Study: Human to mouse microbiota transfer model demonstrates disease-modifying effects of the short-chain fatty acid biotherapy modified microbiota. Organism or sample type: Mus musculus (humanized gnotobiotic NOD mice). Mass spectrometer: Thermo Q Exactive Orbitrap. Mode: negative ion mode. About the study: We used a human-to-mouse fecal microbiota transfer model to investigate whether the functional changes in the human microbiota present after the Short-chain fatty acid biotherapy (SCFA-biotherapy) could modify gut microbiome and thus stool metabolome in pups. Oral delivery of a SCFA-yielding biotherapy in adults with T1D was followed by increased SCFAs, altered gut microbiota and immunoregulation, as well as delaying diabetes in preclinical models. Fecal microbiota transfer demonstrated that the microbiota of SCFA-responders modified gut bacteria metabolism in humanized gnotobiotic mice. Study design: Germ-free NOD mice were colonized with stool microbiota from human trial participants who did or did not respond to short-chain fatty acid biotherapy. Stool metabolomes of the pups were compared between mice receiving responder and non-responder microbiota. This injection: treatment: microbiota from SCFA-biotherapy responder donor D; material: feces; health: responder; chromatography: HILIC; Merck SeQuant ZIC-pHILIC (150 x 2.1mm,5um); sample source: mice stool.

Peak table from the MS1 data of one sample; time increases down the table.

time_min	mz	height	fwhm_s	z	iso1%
12.87	368.0978	4.5e5	26	-	-
12.87	246.0614	4.3e5	19	-	-
12.87	285.0612	4.2e5	42	-	-
12.87	225.0495	3.3e5	18	-	-
12.88	190.0720	1.8e6	23	-	-
12.88	289.1048	5.7e5	21	-	-
12.88	319.1149	4.1e5	18	-	-
12.88	302.0874	3.9e5	28	-	-
12.88	269.0478	3.2e5	22	-	-
12.88	286.0798	2.5e5	24	-	-
12.90	348.0812	7.0e5	18	-	-
12.90	357.0762	4.7e5	25	-	-
12.91	405.0706	1.8e6	115	-	-
12.91	162.0770	8.1e5	16	-	-
12.91	259.1856	3.4e5	23	-	-
12.93	148.0767	6.7e5	18	-	-
12.93	451.3282	6.0e5	117	-	-
12.93	221.0453	3.4e5	18	-	-
12.93	347.0956	2.8e5	17	-	-
12.94	94.9805	1.8e6	13	-	-
12.94	354.1429	5.7e5	13	-	-
12.94	139.0375	3.6e5	14	-	-
12.94	307.0968	3.4e5	17	-	-
12.94	222.9147	3.4e5	103	-	-
12.94	201.0878	2.8e5	29	-	-
12.96	231.0985	6.8e5	47	-	-
12.96	99.0450	6.4e5	14	-	-
12.96	193.0505	2.6e5	39	-	-
12.96	238.0929	2.6e5	19	-	-
12.96	740.4933	2.6e5	64	-	-
12.97	284.0444	1.9e6	18	1	12
12.97	259.0931	6.1e5	57	-	-
12.97	289.0697	4.3e5	41	-	-
12.97	326.0836	3.9e5	14	-	-
12.97	241.0352	2.7e5	22	-	-
12.99	185.0123	1.8e6	14	-	-
12.99	253.0929	1.3e6	60	-	-
12.99	113.0355	8.4e5	36	-	-
12.99	327.1024	7.8e5	15	-	-
12.99	363.1867	5.2e5	18	-	-
12.99	365.0128	3.5e5	17	-	-
12.99	151.0399	2.6e5	21	-	-
13.00	167.0209	2.5e6	15	-	-
13.00	94.9805	1.9e6	9	-	-
13.00	304.1031	1.2e6	16	-	-
13.00	183.0274	5.3e5	15	-	-
13.00	308.0125	5.2e5	16	-	-
13.00	539.1035	5.1e5	35	-	-
13.00	339.1923	4.6e5	10	-	-
13.00	167.9970	3.0e5	12	-	-
13.00	189.0029	2.8e5	14	-	-
13.00	468.1716	2.7e5	38	-	-
13.00	361.1742	2.6e5	8	-	-
13.02	166.0437	2.6e6	34	-	-
13.02	282.1092	2.2e6	24	-	-
13.02	343.0310	1.3e6	15	1	15
13.02	545.1715	7.3e5	19	1	34
13.02	419.1406	3.3e5	13	-	-
13.02	246.1177	2.7e5	50	-	-
13.02	301.1280	2.6e5	60	-	-
13.03	165.0550	5.2e5	13	-	-
13.03	144.1029	4.3e5	11	-	-
13.03	206.1033	4.1e5	14	-	-
13.03	384.1645	3.8e5	15	-	-
13.03	238.0440	3.7e5	15	-	-
13.05	280.1038	1.5e6	25	1	12
13.05	242.0410	1.4e6	17	-	-
13.05	145.0617	9.9e5	21	-	-
13.05	281.0661	9.3e5	30	-	-
13.05	132.0665	7.8e5	15	-	-
13.05	273.1209	5.7e5	18	-	-
13.05	151.0611	5.0e5	15	-	-
13.05	189.0403	2.9e5	23	-	-
13.05	300.0719	2.8e5	65	-	-
13.06	362.1830	2.5e6	17	-	-
13.06	245.1141	2.2e6	58	-	-
13.06	267.0721	1.1e6	61	-	-
13.06	190.0936	1.0e6	15	-	-
13.06	167.0445	7.5e5	34	-	-
13.06	232.0934	6.9e5	38	-	-
13.06	242.0667	6.7e5	57	-	-
13.06	429.1500	6.5e5	27	-	-
13.06	258.1084	6.3e5	15	-	-
13.06	296.0873	4.4e5	24	-	-
13.06	171.0297	2.8e5	21	-	-
13.08	213.0073	6.7e5	15	-	-
13.08	204.0512	5.4e5	20	-	-
13.08	461.1877	3.1e5	38	-	-
13.09	287.0767	2.0e6	71	-	-
13.09	328.1334	5.0e5	15	-	-
13.11	182.9771	4.5e5	15	-	-
13.11	428.1423	3.9e5	26	-	-
13.11	187.0226	3.6e5	30	-	-
13.11	220.0609	3.6e5	16	-	-
13.11	267.0966	2.9e5	55	-	-
13.12	202.0720	2.1e6	46	1	8
13.12	202.0830	5.4e5	24	-	-
13.12	229.1303	3.4e5	16	-	-
13.12	317.0996	2.6e5	49	-	-
13.14	201.0403	1.2e6	19	-	-
13.14	229.0828	3.2e5	66	-	-
13.15	279.0722	4.3e5	26	-	-
13.15	288.0811	2.6e5	42	-	-
13.17	164.0387	1.2e6	16	-	-
13.17	156.9430	8.8e5	146	-	-
13.17	677.2134	8.4e5	16	-	-
13.17	198.0501	3.6e5	20	-	-
13.17	337.0382	2.7e5	24	-	-
13.18	312.0946	1.3e6	20	1	15
13.18	321.0803	3.4e5	34	-	-
13.18	253.0825	2.7e5	19	-	-
13.20	216.0511	1.3e6	37	-	-
13.20	411.0577	1.1e6	18	-	-
13.20	161.0564	3.4e5	24	-	-
13.20	289.0918	3.1e5	29	-	-
13.21	318.1305	7.4e5	47	-	-
13.21	256.0592	6.7e5	16	-	-
13.21	229.0354	5.4e5	25	-	-
13.21	403.1029	5.0e5	19	-	-
13.21	234.0616	4.6e5	37	-	-
13.21	713.4724	4.4e5	73	-	-
13.21	387.2242	3.5e5	22	-	-
13.23	244.0460	1.4e6	16	-	-
13.23	526.1761	2.6e5	57	-	-
13.24	634.1054	4.0e5	16	-	-
13.24	283.0789	3.1e5	14	-	-
13.26	173.0929	1.8e6	22	1	9
13.26	256.0938	7.2e5	25	-	-
13.26	314.0714	3.9e5	25	-	-
13.26	413.1560	2.7e5	35	-	-
13.28	386.1301	4.2e5	22	-	-
13.28	316.5498	2.7e5	16	-	-
13.29	165.0642	3.3e5	24	-	-
13.29	328.1164	2.8e5	20	-	-
13.31	285.1090	4.5e5	27	-	-
13.31	195.0759	3.1e5	21	-	-
13.32	174.0770	1.9e6	17	1	7
13.32	189.0767	1.2e6	37	-	-
13.32	335.1228	4.1e5	16	-	-
13.32	87.0084	2.7e5	5	-	-
13.34	201.1243	8.4e5	17	-	-
13.34	196.0602	4.9e5	30	-	-
13.34	462.2370	4.6e5	38	1	33
13.34	221.0124	3.1e5	16	-	-
13.35	247.0822	1.7e6	24	-	-
13.35	244.1665	3.9e5	18	-	-
13.35	244.0937	3.2e5	16	-	-
13.35	279.0963	2.7e5	24	-	-
13.37	251.0560	1.4e6	17	1	16
13.37	313.0565	3.0e5	20	-	-
13.37	254.0779	2.5e5	28	-	-
13.38	94.9805	2.1e6	24	-	-
13.38	115.0036	3.6e5	21	-	-
13.40	809.2560	7.0e5	18	1	34
13.40	330.0805	4.8e5	20	-	-
13.41	165.0550	5.4e5	16	-	-
13.41	426.1264	5.2e5	21	-	-
13.41	345.1418	3.9e5	43	-	-
13.43	368.0446	8.8e5	26	-	-
13.43	294.0842	8.4e5	20	1	12
13.43	137.9866	5.9e5	14	-	-
13.43	327.1171	4.9e5	27	-	-
13.43	430.1570	3.3e5	28	-	-
13.44	364.0490	2.4e6	23	-	-
13.44	257.1142	2.4e6	43	-	-
13.44	224.0563	2.1e6	48	1	12
13.44	207.0297	1.9e6	16	-	-
13.44	245.0778	7.1e5	31	-	-
13.44	334.0774	4.4e5	33	-	-
13.46	236.0574	3.2e5	34	-	-
13.47	238.0721	2.4e6	14	1	26
13.47	295.1034	1.3e6	50	1	16
13.47	488.3080	4.3e5	90	-	-
13.49	366.0455	1.2e6	26	1	35
13.49	194.0822	4.5e5	14	-	-
13.49	273.1456	3.8e5	27	-	-
13.49	365.0517	3.6e5	24	-	-
13.49	359.0751	2.7e5	30	-	-
13.50	226.0719	7.7e5	43	-	-
13.50	224.0200	6.4e5	26	-	-
13.50	405.0480	3.6e5	21	-	-
13.50	355.1503	2.8e5	26	-	-
13.50	345.0803	2.6e5	48	-	-
13.50	331.0806	2.6e5	37	-	-
13.52	271.1298	1.2e6	17	1	14
13.52	941.2970	4.5e5	17	-	-
13.52	94.0296	3.0e5	42	-	-
13.53	241.1304	1.5e6	16	1	11
13.53	163.0247	9.3e5	18	-	-
13.53	235.0459	8.6e5	21	-	-
13.53	276.1275	6.0e5	20	-	-
13.53	321.1681	5.2e5	25	-	-
13.53	408.1409	2.7e5	40	-	-
13.55	159.0661	4.2e5	44	-	-
13.56	306.1061	9.4e5	15	-	-
13.56	191.0672	4.8e5	24	-	-
13.56	175.0723	4.2e5	17	-	-
13.56	234.0440	3.6e5	37	-	-
13.58	167.0130	4.9e5	27	-	-
13.58	274.0565	4.8e5	22	-	-
13.58	297.1067	4.3e5	25	-	-
13.58	351.0387	3.4e5	17	-	-
13.60	302.1356	1.5e6	27	1	17
13.60	363.1661	9.2e5	18	1	21
13.60	187.0610	9.2e5	67	-	-
13.60	195.0079	6.0e5	13	-	-
13.60	318.0653	3.6e5	22	-	-
13.61	340.1508	2.3e6	20	1	19
13.61	213.0878	3.5e5	10	-	-
13.61	283.1039	2.9e5	16	-	-
13.61	401.0718	2.6e5	34	-	-
13.63	94.9805	2.2e6	12	-	-
13.63	179.5668	3.5e5	41	-	-
13.63	219.0873	3.1e5	50	-	-
13.63	449.1770	2.8e5	27	-	-
13.64	245.0927	5.1e5	21	-	-
13.64	405.1504	4.5e5	52	-	-
13.64	294.0084	4.0e5	21	-	-
13.64	470.1478	3.1e5	20	-	-
13.64	215.0325	3.0e5	21	-	-
13.64	445.1931	2.9e5	36	-	-
13.66	228.0365	1.4e6	21	-	-
13.66	102.0559	1.2e6	17	-	-
13.66	236.0151	2.7e5	18	-	-
13.66	375.1391	2.7e5	25	-	-
13.67	301.1041	1.6e6	26	1	12
13.67	222.0194	5.0e5	17	-	-
13.67	209.0453	4.5e5	34	-	-
13.67	253.1190	4.0e5	26	-	-
13.67	154.0182	4.0e5	21	-	-
13.67	363.0910	3.9e5	14	-	-
13.67	173.0089	3.9e5	21	-	-
13.69	122.0852	2.6e5	12	-	-
13.69	277.1054	2.6e5	13	-	-
13.70	272.0889	1.2e6	31	-	-
13.70	358.0550	1.0e6	22	1	13
13.70	212.0563	9.2e5	41	-	-
13.70	333.1309	8.3e5	12	-	-
13.70	258.0612	6.7e5	38	-	-
13.70	139.0228	5.3e5	31	-	-
13.70	152.9862	5.2e5	16	-	-
13.70	258.0230	4.3e5	16	-	-
13.70	377.0945	3.2e5	15	-	-
13.70	451.1074	2.8e5	11	-	-
13.72	286.1047	1.4e6	43	-	-
13.72	355.1132	1.1e6	15	1	22
13.72	346.0555	1.0e6	15	-	-
13.72	238.0831	7.1e5	23	-	-
13.72	456.1733	6.4e5	20	-	-
13.72	186.5747	6.0e5	29	-	-
13.72	266.0279	5.7e5	19	-	-
13.72	167.0587	3.4e5	15	-	-
13.72	349.0886	3.2e5	10	-	-
13.72	354.1042	2.7e5	13	-	-
13.73	94.9804	2.1e6	5	-	-
13.73	250.0448	8.4e5	19	-	-
13.73	107.0487	4.8e5	18	-	-
13.73	123.0693	4.2e5	17	-	-
13.73	679.2279	3.7e5	18	-	-
13.75	182.0569	8.8e5	19	-	-
13.75	1073.3373	3.7e5	19	1	55
13.75	431.1690	2.6e5	36	-	-
13.76	160.0614	7.6e5	44	-	-
13.76	135.0450	2.5e5	20	-	-
13.78	196.0237	1.2e6	24	-	-
13.78	197.0123	4.2e5	20	-	-
13.79	374.1567	1.3e6	36	1	15
13.79	339.0929	6.1e5	26	-	-
13.79	359.1445	4.4e5	21	-	-
13.79	339.1670	2.6e5	25	-	-
13.81	303.1198	1.4e6	51	1	15
13.81	296.0765	9.7e5	22	-	-
13.81	203.1034	8.2e5	17	-	-
13.81	373.1360	5.0e5	13	-	-
13.81	337.0716	3.1e5	15	-	-
13.81	459.1700	2.8e5	20	-	-
13.81	211.0832	2.6e5	16	-	-
13.82	327.0880	3.9e5	23	-	-
13.84	239.1147	1.7e6	14	1	14
13.84	254.0944	4.0e5	15	-	-
13.84	186.0519	3.9e5	27	-	-
13.85	218.0777	3.6e5	29	-	-
13.85	312.1202	3.3e5	26	-	-
13.87	509.1978	5.8e5	13	-	-
13.87	206.0665	4.3e5	23	-	-
13.87	602.1865	3.0e5	17	-	-
13.87	195.0411	2.9e5	21	-	-
13.87	385.0438	2.6e5	22	-	-
13.88	343.0600	6.0e5	21	-	-
13.88	516.1000	3.3e5	16	2	42
13.91	274.0810	6.3e5	13	-	-
13.91	284.0384	5.2e5	23	-	-
13.91	292.0903	5.1e5	15	-	-
13.91	350.1577	3.2e5	16	-	-
13.93	210.0773	2.8e5	34	-	-
13.94	250.0931	2.3e6	32	1	11
13.94	176.0444	6.0e5	22	-	-
13.96	224.0675	1.2e6	16	1	10
13.96	360.1411	1.2e6	56	-	-
13.96	272.1727	4.6e5	18	-	-
13.96	230.0126	2.9e5	24	-	-
13.99	335.0918	5.6e5	29	-	-
13.99	394.1247	4.8e5	24	-	-
14.02	126.5298	3.0e5	34	-	-
14.02	735.3019	3.0e5	20	-	-
14.02	161.9991	2.9e5	21	-	-
14.04	176.0562	1.5e6	27	-	-
14.04	243.0177	8.5e5	117	-	-
14.04	373.1243	2.5e5	28	-	-
14.05	371.1573	3.5e5	38	-	-
14.05	385.0932	2.6e5	19	-	-
14.07	202.0355	1.7e6	36	1	10
14.07	255.0703	1.3e6	27	-	-
14.07	237.0613	7.5e5	84	-	-
14.08	181.0716	7.9e5	22	-	-
14.08	244.1664	6.5e5	17	-	-
14.08	285.0283	3.5e5	16	-	-
14.10	190.0508	6.9e5	23	-	-
14.11	146.0610	5.8e5	19	-	-
14.11	247.0452	3.4e5	22	-	-
14.11	313.0561	2.7e5	27	-	-
14.13	275.0886	1.9e6	45	1	12
14.13	547.1870	2.8e5	18	-	-
14.14	472.1583	1.1e6	18	1	26
14.14	209.0664	9.7e5	33	-	-
14.14	203.0561	5.4e5	41	-	-
14.14	333.0279	5.0e5	19	-	-
14.14	222.0984	3.5e5	24	-	-
14.14	158.0456	3.3e5	46	-	-
14.16	217.1191	5.0e5	17	-	-
14.16	261.1090	4.3e5	46	-	-
14.17	314.0867	3.9e5	23	-	-
14.17	295.1295	3.1e5	16	-	-
14.19	202.0831	5.4e5	17	-	-
14.20	335.1459	9.7e5	18	-	-
14.20	311.1222	5.3e5	16	1	25
14.20	800.2489	2.9e5	20	-	-
14.22	231.0983	1.6e6	44	1	11
14.22	288.1208	9.4e5	18	1	20
14.22	281.1254	6.1e5	18	-	-
14.24	509.0929	1.1e6	23	-	-
14.24	248.0772	1.0e6	59	-	-
14.24	269.1139	6.8e5	18	-	-
14.24	167.0348	3.3e5	36	-	-
14.24	229.0021	3.1e5	19	-	-
14.24	401.1199	3.0e5	34	-	-
14.25	207.9919	1.6e6	17	-	-
14.25	329.0302	8.1e5	14	-	-
14.25	294.1018	4.9e5	23	-	-
14.25	220.0615	3.8e5	17	-	-
14.25	336.1411	3.3e5	17	-	-
14.25	457.1550	2.5e5	57	-	-
14.27	294.0831	5.2e5	35	-	-
14.27	254.0434	3.0e5	21	-	-
14.28	157.0141	4.7e5	23	-	-
14.28	510.0954	3.3e5	16	-	-
14.30	245.0430	7.6e5	16	-	-
14.30	286.0914	4.9e5	29	-	-
14.30	164.0115	4.0e5	17	-	-
14.30	428.1663	3.8e5	19	-	-
14.31	320.0442	8.5e5	25	-	-
14.31	387.1520	4.4e5	28	-	-
14.31	392.1933	3.1e5	15	-	-
14.33	98.9667	5.7e5	18	-	-
14.33	329.1036	4.6e5	25	-	-
14.33	295.0922	4.3e5	37	-	-
14.33	344.0054	4.2e5	13	-	-
14.33	373.2081	2.7e5	23	-	-
14.33	247.0410	2.5e5	7	-	-
14.34	487.3051	1.4e6	166	-	-
14.34	289.0696	3.8e5	13	-	-
14.34	866.7709	3.0e5	22	-	-
14.34	485.1500	2.7e5	37	-	-
14.34	237.1242	2.6e5	26	-	-
14.36	489.3022	4.9e5	24	-	-
14.37	321.0948	6.7e5	24	-	-
14.37	225.0496	3.0e5	33	-	-
14.37	233.0776	3.0e5	19	-	-
14.37	932.2896	2.9e5	25	2	92
14.39	96.9696	1.7e6	16	-	-
14.39	291.0839	3.3e5	20	-	-
14.39	304.1166	3.2e5	22	-	-
14.39	188.0253	2.7e5	5	-	-
14.39	464.2143	2.7e5	17	-	-
14.40	231.0618	1.0e6	17	-	-
14.40	131.0459	6.3e5	23	-	-
14.40	250.0389	4.1e5	20	-	-
14.40	188.0424	3.9e5	9	-	-
14.40	866.2697	3.5e5	21	-	-
14.40	274.1278	3.5e5	19	-	-
14.40	253.0931	3.2e5	19	-	-
14.42	328.0896	7.6e5	21	-	-
14.42	246.0614	7.3e5	89	-	-
14.42	170.0458	6.9e5	27	-	-
14.42	210.0395	4.7e5	48	-	-
14.42	314.1005	4.7e5	19	-	-
14.42	174.0769	4.5e5	39	-	-
14.42	315.0542	3.2e5	23	-	-
14.42	194.0322	3.2e5	16	-	-
14.42	277.1403	2.8e5	18	-	-
